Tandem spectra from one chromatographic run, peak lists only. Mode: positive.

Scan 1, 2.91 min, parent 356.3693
105.052:86 107.052:76 116.046:82 177.082:85 185.136:81 192.081:96 293.742:97 301.143:75 339.213:81 354.238:100

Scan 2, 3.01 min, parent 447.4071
131.086:80 169.129:75 179.148:100 233.113:93 259.104:76 271.168:87 329.180:82 369.672:83 404.201:75 415.208:92

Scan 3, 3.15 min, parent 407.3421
153.051:37 161.098:28 183.118:31 197.089:27 224.971:32 274.999:27 279.182:29 287.157:38 405.188:59 405.222:100

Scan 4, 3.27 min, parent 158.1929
97.991:29 101.003:44 101.984:28 102.090:100 106.990:51 115.980:28 116.064:26 135.029:30 138.000:27 142.966:27

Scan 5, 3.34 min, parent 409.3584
136.027:55 183.066:96 188.115:48 189.083:100 220.098:53 272.183:52 345.192:95 353.264:56 363.206:99 407.242:84

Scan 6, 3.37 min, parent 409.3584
109.065:38 131.086:38 134.960:35 205.119:34 279.199:37 303.733:40 331.183:36 361.233:34 407.189:47 407.240:100

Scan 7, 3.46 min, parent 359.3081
139.040:53 181.092:58 201.129:52 216.157:52 220.934:90 226.957:53 251.182:65 298.017:57 309.086:60 357.206:100

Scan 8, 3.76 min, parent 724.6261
437.193:100 438.197:26 439.201:10 577.959:3

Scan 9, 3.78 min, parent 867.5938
273.186:5 274.137:5 289.192:5 297.116:5 304.959:5 399.081:5 438.186:5 453.166:100 454.170:42 455.167:18

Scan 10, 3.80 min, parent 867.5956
155.113:8 406.271:7 425.240:8 437.186:15 453.165:100 454.169:42 455.169:29 457.262:7 573.147:7 664.050:7

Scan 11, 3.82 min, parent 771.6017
143.087:5 173.082:5 303.152:5 405.193:5 437.193:100 438.197:19 439.204:11 453.156:8 575.250:6 752.440:5

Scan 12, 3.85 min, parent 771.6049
282.923:8 336.090:7 339.913:8 358.008:9 389.230:7 437.192:100 438.197:39 439.188:12 492.290:7 559.304:8

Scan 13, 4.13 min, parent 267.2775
145.100:71 169.104:100 173.137:45 183.117:74 197.133:56 209.136:57 211.147:60 225.162:77 226.169:71 265.146:49

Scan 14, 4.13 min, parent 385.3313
156.064:61 301.135:52 301.185:83 304.971:57 317.895:58 323.930:66 325.208:84 349.296:67 383.217:100 383.798:80

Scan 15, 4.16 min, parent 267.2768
116.983:52 123.047:61 151.150:59 152.062:54 155.084:93 171.117:52 179.090:64 183.111:80 197.133:100 211.146:78

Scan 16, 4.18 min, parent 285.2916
105.072:46 121.096:43 142.812:43 145.100:66 173.132:55 187.111:68 201.124:68 212.111:48 240.156:56 267.209:100

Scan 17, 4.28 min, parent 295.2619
120.852:9 137.058:30 143.088:8 155.072:10 160.132:14 207.170:9 261.072:8 277.178:100 278.182:11 293.246:19

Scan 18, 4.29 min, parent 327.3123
125.061:6 137.059:23 212.919:6 225.163:8 249.186:8 267.208:36 268.214:16 277.179:100 278.182:8 279.181:6

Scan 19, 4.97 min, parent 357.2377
169.106:66 177.137:54 210.088:55 211.107:55 251.130:55 275.179:59 296.091:70 316.812:59 323.130:78 355.181:100

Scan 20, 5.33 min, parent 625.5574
141.072:68 329.785:59 394.935:70 409.797:61 433.118:66 444.173:64 564.303:61 587.126:61 607.245:100 608.315:61

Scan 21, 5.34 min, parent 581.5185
132.984:75 171.058:68 316.793:68 317.214:85 374.880:100 445.281:85 487.785:72 500.883:73 518.142:72 579.438:70

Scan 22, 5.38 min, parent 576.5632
121.069:36 147.084:35 165.098:34 167.100:34 277.216:35 293.173:44 517.812:37 535.242:65 559.385:100 560.382:82

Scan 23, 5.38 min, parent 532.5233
133.088:39 165.094:20 237.073:19 257.145:16 314.841:17 349.180:16 381.000:17 455.321:16 515.362:100 516.360:20

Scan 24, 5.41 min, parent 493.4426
155.067:100 171.057:54 186.012:70 218.922:60 294.019:53 371.119:74 408.140:54 467.661:66 490.360:54 491.374:63

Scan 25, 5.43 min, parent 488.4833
159.115:25 177.115:26 200.099:27 217.166:25 277.227:25 359.206:37 379.078:28 431.053:26 471.329:100 472.333:63

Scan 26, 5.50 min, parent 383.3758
129.070:10 133.089:10 177.110:9 209.114:14 271.151:100 272.157:9 290.164:10 300.880:9 341.205:20 381.187:9

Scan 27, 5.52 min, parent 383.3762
121.065:23 165.090:12 177.113:14 183.099:13 233.185:8 271.155:100 272.156:10 326.943:8 341.216:10 381.251:8

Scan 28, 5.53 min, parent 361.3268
147.096:100 207.891:88 226.117:90 285.110:65 298.184:74 299.081:71 317.146:76 319.218:65 336.912:69 345.238:74

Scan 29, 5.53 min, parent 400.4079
121.063:16 165.089:26 177.122:12 234.191:21 271.155:100 272.153:22 315.158:12 338.901:11 383.275:40 384.279:10

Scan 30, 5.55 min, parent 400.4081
121.064:15 133.089:12 165.090:9 209.118:8 244.080:8 271.154:100 272.152:19 315.157:9 383.283:33 384.282:10

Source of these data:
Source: Cyanobacteria
Instrument: maXis
Preparation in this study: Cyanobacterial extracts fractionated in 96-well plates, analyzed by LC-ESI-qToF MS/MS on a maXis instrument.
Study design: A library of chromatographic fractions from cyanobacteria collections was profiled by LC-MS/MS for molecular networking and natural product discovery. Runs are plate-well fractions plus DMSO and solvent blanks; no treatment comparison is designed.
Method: LC-ESI-qToF MS/MS, maXis
Dataset: Cyanobacteria
